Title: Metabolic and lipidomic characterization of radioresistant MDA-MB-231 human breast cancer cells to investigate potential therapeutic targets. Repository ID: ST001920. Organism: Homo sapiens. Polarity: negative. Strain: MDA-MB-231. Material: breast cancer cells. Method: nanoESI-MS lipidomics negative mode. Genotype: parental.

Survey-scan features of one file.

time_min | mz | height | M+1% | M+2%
1.16 | 886.6 | 5.9e3 | - | -
1.16 | 790.5 | 4.6e3 | - | -
1.16 | 566.8 | 4.5e3 | - | -
1.16 | 618.1 | 4.0e3 | - | -
1.16 | 844.4 | 2.7e3 | 60 | -
1.16 | 615.5 | 3.6e3 | - | -
1.16 | 551.1 | 3.2e3 | - | -
1.16 | 834.3 | 2.9e3 | - | -
1.16 | 635.0 | 2.7e3 | - | -
1.16 | 1039.6 | 2.6e3 | - | -
1.16 | 1039.0 | 2.5e3 | - | -
1.16 | 637.1 | 2.4e3 | - | -
1.16 | 859.6 | 2.3e3 | - | -
1.16 | 557.0 | 5.5e3 | - | -
1.16 | 565.8 | 5.0e3 | - | -
1.16 | 836.6 | 4.2e3 | - | -
1.16 | 1041.4 | 2.5e3 | - | -
1.16 | 632.7 | 3.0e3 | - | -
1.16 | 816.4 | 2.7e3 | 77 | -
1.16 | 634.0 | 2.5e3 | - | -
1.16 | 598.9 | 2.3e3 | - | -
1.17 | 511.1 | 6.1e3 | - | -
1.17 | 568.2 | 6.0e3 | - | -
1.17 | 807.4 | 4.6e3 | - | -
1.17 | 790.5 | 4.3e3 | - | -
1.17 | 550.2 | 3.7e3 | - | -
1.17 | 889.6 | 2.9e3 | - | -
1.17 | 745.6 | 2.8e3 | - | -
1.17 | 1068.6 | 2.7e3 | - | -
1.17 | 805.2 | 2.4e3 | - | -
1.17 | 558.6 | 6.0e3 | - | -
1.17 | 588.1 | 5.2e3 | - | -
1.17 | 718.6 | 4.9e3 | - | -
1.17 | 567.8 | 3.5e3 | - | -
1.17 | 832.4 | 3.2e3 | - | -
1.17 | 773.7 | 2.6e3 | - | -
1.17 | 1014.7 | 2.4e3 | 101 | -
1.17 | 557.0 | 5.6e3 | - | -
1.17 | 834.5 | 3.3e3 | - | -
1.17 | 722.6 | 2.8e3 | - | -
1.17 | 837.5 | 2.8e3 | - | -
1.17 | 552.4 | 2.8e3 | - | -
1.17 | 649.1 | 2.6e3 | 52 | -
1.17 | 1061.8 | 2.4e3 | - | -
1.17 | 1062.4 | 2.3e3 | - | -
1.17 | 758.2 | 4.7e3 | - | -
1.17 | 576.1 | 4.3e3 | - | -
1.17 | 805.6 | 3.7e3 | - | -
1.17 | 1087.3 | 2.5e3 | 73 | -
1.17 | 590.7 | 2.3e3 | - | -
1.18 | 785.0 | 4.4e3 | - | -
1.18 | 634.4 | 2.9e3 | - | -
1.18 | 636.1 | 2.5e3 | - | -
1.18 | 607.0 | 5.7e3 | - | -
1.18 | 587.5 | 4.6e3 | - | -
1.18 | 805.9 | 3.6e3 | - | -
1.18 | 762.3 | 3.5e3 | 37 | -
1.18 | 632.2 | 3.5e3 | - | -
1.18 | 836.1 | 3.4e3 | - | -
1.18 | 1063.8 | 3.3e3 | - | -
1.18 | 807.9 | 5.9e3 | - | -
1.18 | 748.6 | 5.7e3 | - | -
1.18 | 833.5 | 4.1e3 | - | -
1.18 | 746.6 | 2.8e3 | - | -
1.18 | 618.7 | 2.5e3 | - | -
1.18 | 774.0 | 2.5e3 | - | -
1.18 | 837.9 | 2.3e3 | - | -
1.18 | 761.7 | 4.0e3 | - | -
1.18 | 567.8 | 3.8e3 | - | -
1.18 | 614.2 | 3.8e3 | - | -
1.18 | 833.6 | 3.5e3 | - | -
1.18 | 597.3 | 3.4e3 | - | -
1.18 | 540.1 | 3.1e3 | - | -
1.18 | 859.5 | 2.9e3 | 58 | -
1.18 | 1064.4 | 2.8e3 | - | -
1.18 | 774.3 | 2.4e3 | - | -
1.18 | 1037.9 | 2.4e3 | - | -
1.19 | 611.2 | 5.8e3 | - | -
1.19 | 836.5 | 5.0e3 | - | -
1.19 | 551.2 | 3.6e3 | - | -
1.19 | 1064.6 | 3.3e3 | - | -
1.19 | 511.8 | 2.7e3 | - | -
1.19 | 631.3 | 2.6e3 | - | -
1.19 | 511.1 | 6.1e3 | - | -
1.19 | 759.4 | 4.1e3 | - | -
1.19 | 757.6 | 3.3e3 | - | -
1.19 | 600.1 | 3.3e3 | - | -
1.19 | 581.2 | 3.3e3 | - | -
1.19 | 766.7 | 2.7e3 | - | -
1.19 | 816.4 | 2.5e3 | 61 | -
1.19 | 886.6 | 5.6e3 | - | -
1.19 | 595.2 | 5.5e3 | - | -
1.19 | 583.4 | 4.5e3 | - | -
1.19 | 589.1 | 4.5e3 | - | -
1.19 | 808.6 | 4.2e3 | - | -
1.19 | 1040.5 | 3.9e3 | - | -
1.19 | 810.6 | 3.6e3 | 61 | -
1.19 | 597.2 | 3.2e3 | - | -
1.19 | 1067.3 | 3.2e3 | - | -
1.19 | 749.6 | 3.0e3 | - | -
1.19 | 507.1 | 2.9e3 | - | -
1.19 | 602.1 | 2.7e3 | - | -
1.19 | 606.2 | 2.6e3 | - | -
1.19 | 624.4 | 2.5e3 | - | -
1.19 | 1039.5 | 2.3e3 | - | -
1.19 | 534.1 | 4.5e3 | - | -
1.19 | 580.6 | 3.5e3 | - | -
1.19 | 775.6 | 3.3e3 | - | -
1.19 | 718.7 | 3.9e3 | - | -
1.19 | 510.6 | 3.1e3 | - | -
1.19 | 567.5 | 3.1e3 | - | -
1.19 | 831.3 | 2.8e3 | - | -
1.19 | 619.1 | 2.4e3 | - | -
1.19 | 820.5 | 2.3e3 | - | -
1.20 | 592.2 | 4.9e3 | - | -
1.20 | 550.1 | 4.0e3 | - | -
1.20 | 1038.6 | 2.9e3 | - | -
1.20 | 887.2 | 2.6e3 | - | -
1.20 | 864.9 | 2.4e3 | - | -
1.20 | 716.8 | 2.3e3 | - | -
1.20 | 558.3 | 4.9e3 | - | -
1.20 | 834.5 | 3.3e3 | - | -
1.20 | 557.6 | 3.1e3 | - | -
1.20 | 600.1 | 2.6e3 | - | -
1.20 | 778.5 | 2.5e3 | - | -
1.20 | 642.1 | 2.4e3 | - | -
1.20 | 1041.6 | 2.3e3 | - | -
1.20 | 635.0 | 2.3e3 | - | -
1.20 | 539.0 | 6.5e3 | - | -
1.20 | 538.2 | 6.2e3 | - | -
1.20 | 610.6 | 6.2e3 | - | -
1.20 | 509.6 | 3.8e3 | - | -
1.20 | 719.5 | 3.5e3 | - | -
1.20 | 577.1 | 3.2e3 | - | -
1.20 | 569.0 | 2.7e3 | - | -
1.20 | 1086.6 | 2.4e3 | - | -
1.20 | 1036.9 | 2.3e3 | - | -
1.20 | 863.6 | 5.8e3 | 60 | -
1.20 | 609.8 | 5.4e3 | - | -
1.20 | 835.6 | 5.4e3 | - | -
1.20 | 632.5 | 3.2e3 | 62 | -
1.20 | 837.0 | 3.1e3 | - | -
1.20 | 883.6 | 2.8e3 | - | -
1.20 | 583.6 | 5.7e3 | - | -
1.20 | 809.8 | 3.9e3 | - | -
1.20 | 819.5 | 3.6e3 | - | -
1.20 | 631.0 | 3.2e3 | - | -
1.20 | 640.1 | 3.1e3 | 66 | -
1.20 | 549.1 | 3.0e3 | - | -
1.20 | 636.8 | 2.6e3 | - | -
1.20 | 1039.5 | 2.4e3 | - | -
1.20 | 773.5 | 2.3e3 | - | -
1.21 | 747.8 | 5.3e3 | - | -
1.21 | 592.3 | 4.8e3 | - | -
1.21 | 888.6 | 4.2e3 | - | -
1.21 | 617.2 | 3.1e3 | - | -
1.21 | 804.5 | 2.7e3 | - | -
1.21 | 805.4 | 4.0e3 | - | -
1.21 | 1040.9 | 3.7e3 | - | -
1.21 | 633.0 | 3.3e3 | - | -
1.21 | 861.3 | 3.0e3 | - | -
1.21 | 595.0 | 4.7e3 | - | -
1.21 | 590.5 | 3.4e3 | - | -
1.21 | 512.1 | 2.6e3 | - | -
1.21 | 1042.6 | 2.5e3 | - | -
1.21 | 844.7 | 2.3e3 | - | -
1.21 | 608.1 | 5.9e3 | - | -
1.21 | 789.5 | 5.5e3 | - | -
1.21 | 776.6 | 3.9e3 | - | -
1.21 | 861.7 | 3.8e3 | - | -
1.21 | 512.1 | 3.0e3 | - | -
1.21 | 549.8 | 2.8e3 | - | -
1.22 | 534.0 | 3.3e3 | - | -
1.22 | 630.7 | 3.1e3 | - | -
1.22 | 597.5 | 2.9e3 | - | -
1.22 | 722.5 | 2.4e3 | - | -
1.22 | 560.1 | 6.0e3 | - | -
1.22 | 589.0 | 4.4e3 | - | -
1.22 | 591.8 | 4.1e3 | - | -
1.22 | 635.6 | 2.3e3 | - | -
1.22 | 586.6 | 6.3e3 | - | -
1.22 | 818.5 | 4.9e3 | 51 | -
1.22 | 510.8 | 4.8e3 | - | -
1.22 | 759.0 | 3.0e3 | - | -
1.22 | 889.6 | 3.5e3 | - | -
1.22 | 883.6 | 3.2e3 | - | -
1.22 | 540.1 | 3.7e3 | - | -
1.22 | 805.9 | 2.7e3 | - | -
1.22 | 1065.4 | 2.6e3 | - | -
1.22 | 1037.4 | 2.4e3 | - | -
1.22 | 1013.5 | 2.4e3 | - | -
1.23 | 808.2 | 4.6e3 | - | -
1.23 | 557.9 | 3.2e3 | - | -
1.23 | 732.5 | 3.0e3 | - | -
1.23 | 1067.1 | 2.7e3 | 95 | -
1.23 | 600.2 | 2.7e3 | - | -
1.23 | 792.5 | 2.6e3 | - | -
1.23 | 612.8 | 4.5e3 | - | -
1.23 | 507.3 | 3.0e3 | - | -
1.23 | 834.0 | 2.6e3 | - | -
